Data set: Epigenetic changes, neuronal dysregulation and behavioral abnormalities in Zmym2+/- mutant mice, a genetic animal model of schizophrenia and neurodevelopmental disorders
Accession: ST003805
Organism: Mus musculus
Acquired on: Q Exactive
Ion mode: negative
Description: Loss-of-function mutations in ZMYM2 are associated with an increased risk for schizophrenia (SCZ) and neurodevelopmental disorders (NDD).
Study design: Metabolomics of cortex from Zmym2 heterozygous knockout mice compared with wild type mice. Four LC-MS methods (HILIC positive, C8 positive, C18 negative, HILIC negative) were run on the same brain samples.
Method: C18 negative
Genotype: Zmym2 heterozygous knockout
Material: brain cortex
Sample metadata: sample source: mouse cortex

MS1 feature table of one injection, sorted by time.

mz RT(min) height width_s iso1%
271.227 14.00 5.7e5 4 19
96.960 14.02 2.5e6 2 -
112.985 14.02 1.0e6 3 -
277.217 14.02 1.6e6 2 18
295.188 14.04 3.9e5 3 15
89.024 14.05 7.6e5 7 -
150.991 14.05 2.9e5 48 -
112.985 14.07 1.1e6 5 -
118.927 14.12 7.4e5 3 -
112.985 14.12 1.1e6 2 -
223.028 14.13 3.9e5 3 -
239.059 14.13 3.1e5 3 -
107.036 14.14 8.4e5 1 -
131.036 14.14 4.7e5 1 -
145.052 14.14 4.6e5 1 -
130.041 14.14 4.1e5 1 -
114.934 14.14 1.6e6 10 -
106.004 14.14 1.2e6 4 -
83.025 14.14 1.0e6 1 -
89.024 14.14 7.5e5 7 -
121.999 14.14 2.0e6 9 -
255.232 14.14 3.9e5 36 19
134.894 14.15 1.2e6 5 -
171.102 14.15 9.2e5 3 9
115.921 14.15 4.5e5 70 -
187.097 14.15 3.5e5 3 10
127.001 14.17 4.5e5 33 -
146.011 14.18 3.7e5 13 -
121.999 14.19 2.0e6 3 -
109.040 14.19 5.1e5 1 -
145.052 14.19 4.1e5 1 -
132.056 14.19 3.1e5 2 -
133.052 14.19 3.1e5 1 -
130.041 14.20 3.2e5 2 -
131.036 14.20 3.1e5 2 -
112.985 14.22 1.0e6 13 -
115.921 14.22 4.9e5 4 -
134.894 14.24 9.2e5 4 -
89.024 14.24 7.3e5 17 -
106.041 14.26 2.6e6 1 -
150.991 14.27 3.0e5 10 -
83.025 14.30 7.5e5 3 -
107.036 14.30 5.6e5 2 -
109.040 14.30 3.5e5 4 -
107.044 14.30 3.2e5 3 -
145.052 14.30 3.1e5 3 -
81.809 14.31 3.2e5 1 -
412.210 14.32 2.2e6 3 22
427.157 14.32 1.2e6 2 27
363.209 14.32 8.2e5 3 26
115.921 14.32 7.3e5 11 -
135.894 14.32 6.0e5 2 -
467.149 14.32 3.7e5 4 36
121.999 14.32 2.5e6 7 -
136.891 14.32 1.8e6 2 -
283.242 14.32 1.3e6 3 20
677.453 14.32 1.1e6 2 49
118.927 14.32 7.1e5 6 -
110.007 14.32 4.9e5 39 -
409.235 14.32 4.5e5 4 24
81.809 14.32 4.0e5 2 -
106.005 14.33 1.3e6 11 -
396.223 14.33 9.2e5 4 -
146.011 14.33 4.6e5 10 -
385.191 14.33 3.5e5 3 27
83.025 14.36 1.2e6 2 -
145.052 14.36 6.1e5 1 -
131.036 14.36 5.1e5 1 -
130.041 14.36 4.4e5 2 -
133.052 14.36 3.6e5 2 -
92.025 14.36 3.6e5 2 -
121.052 14.36 3.2e5 2 -
96.960 14.36 1.7e6 2 -
118.927 14.36 7.6e5 1 -
112.985 14.37 9.7e5 2 3
96.960 14.39 1.8e6 3 -
134.894 14.39 1.8e6 2 -
804.575 14.41 2.4e6 8 46
112.985 14.41 8.5e5 2 -
778.558 14.41 4.3e5 8 49
107.036 14.41 9.4e5 1 -
118.927 14.41 8.0e5 4 -
776.543 14.41 6.7e5 8 45
821.565 14.41 6.2e5 8 47
826.559 14.41 5.3e5 8 50
145.051 14.41 5.0e5 1 -
109.040 14.41 4.1e5 1 -
255.232 14.41 4.1e5 10 17
132.056 14.41 4.0e5 1 -
131.036 14.41 3.7e5 1 -
157.052 14.41 3.3e5 1 -
121.052 14.41 3.3e5 1 -
146.011 14.42 5.4e5 4 -
112.985 14.44 8.1e5 5 -
150.991 14.44 4.1e5 10 -
83.025 14.46 8.5e5 2 -
107.044 14.46 3.3e5 2 -
136.891 14.48 1.4e6 2 -
115.921 14.48 8.5e5 3 -
96.960 14.49 1.5e6 1 -
161.913 14.49 1.4e6 2 -
385.235 14.49 5.1e5 5 25
116.924 14.49 3.6e5 4 -
149.988 14.49 2.9e5 4 -
135.894 14.50 1.1e6 1 -
122.976 14.50 2.6e6 15 -
99.926 14.51 3.5e5 14 -
92.025 14.51 3.3e5 1 -
106.004 14.51 1.8e6 4 -
115.921 14.51 1.7e6 2 16
339.209 14.51 1.0e6 3 21
75.809 14.51 5.8e5 2 -
150.991 14.51 4.8e5 7 -
161.913 14.52 1.8e6 3 -
100.933 14.52 8.3e5 23 -
114.934 14.52 2.6e6 18 -
388.210 14.52 2.5e6 4 25
629.453 14.52 1.9e6 3 42
96.960 14.52 1.6e6 4 -
135.894 14.52 1.3e6 2 4
118.927 14.52 1.1e6 5 -
443.150 14.52 4.3e5 4 -
132.900 14.52 4.0e5 4 -
304.216 14.52 4.0e5 3 -
152.986 14.52 3.6e5 9 -
94.981 14.52 3.3e5 5 -
140.986 14.52 3.2e5 6 -
259.242 14.52 3.1e5 3 28
361.191 14.53 3.5e5 4 28
107.036 14.53 1.3e6 2 -
83.025 14.53 8.0e5 2 -
131.036 14.53 7.1e5 1 -
130.041 14.53 6.8e5 1 -
145.052 14.53 6.0e5 2 -
133.052 14.53 5.0e5 1 -
121.052 14.53 4.1e5 1 -
171.067 14.53 3.8e5 2 -
120.057 14.53 3.7e5 1 -
132.056 14.53 3.4e5 2 -
109.041 14.53 3.4e5 4 -
157.052 14.53 3.1e5 1 -
92.025 14.53 3.0e5 3 -
146.011 14.57 6.4e5 9 -
116.924 14.57 3.0e5 2 -
804.575 14.57 1.2e6 5 51
112.986 14.57 6.5e5 1 -
121.029 14.57 3.8e5 25 -
99.926 14.57 3.1e5 2 -
776.544 14.57 3.0e5 5 -
161.913 14.57 7.0e5 1 -
146.966 14.58 1.6e6 9 -
96.960 14.58 1.5e6 4 -
89.024 14.58 7.6e5 21 -
149.988 14.58 3.1e5 5 -
133.999 14.58 8.7e5 23 -
107.036 14.59 1.5e6 1 -
83.025 14.59 1.4e6 1 -
145.052 14.59 6.2e5 1 -
131.036 14.59 5.2e5 1 -
109.040 14.59 4.4e5 1 -
130.041 14.59 4.4e5 1 -
133.052 14.59 4.4e5 1 -
92.025 14.59 3.7e5 1 -
149.988 14.60 3.5e5 5 -
116.924 14.61 3.7e5 4 -
114.934 14.61 2.5e6 6 -
99.926 14.61 3.2e5 2 -
96.960 14.63 1.5e6 1 -
118.932 14.63 3.8e5 5 -
116.924 14.65 4.3e5 5 -
99.926 14.65 3.5e5 3 -
253.217 14.66 5.9e5 3 17
115.004 14.66 5.4e5 17 -
118.932 14.66 3.9e5 1 -
364.210 14.66 3.7e5 3 -
139.015 14.66 3.0e5 43 -
115.921 14.67 1.2e6 8 -
347.220 14.67 1.0e6 3 22
361.235 14.67 5.8e5 3 21
131.036 14.67 2.4e6 1 -
145.052 14.67 2.1e6 1 -
96.960 14.67 1.6e6 5 -
130.041 14.67 1.5e6 1 -
90.009 14.67 1.2e6 1 -
133.052 14.67 1.2e6 1 -
109.040 14.67 1.1e6 1 -
92.025 14.67 1.0e6 1 -
157.052 14.67 1.0e6 1 -
120.056 14.67 9.8e5 1 -
132.056 14.67 9.4e5 1 -
121.052 14.67 8.2e5 1 -
146.011 14.67 8.1e5 7 -
116.025 14.67 7.7e5 1 -
172.062 14.67 6.8e5 1 -
171.067 14.67 6.0e5 1 -
91.030 14.67 5.9e5 1 -
134.036 14.67 5.6e5 1 -
122.036 14.67 5.4e5 1 -
186.078 14.67 5.2e5 1 -
110.036 14.67 5.0e5 1 -
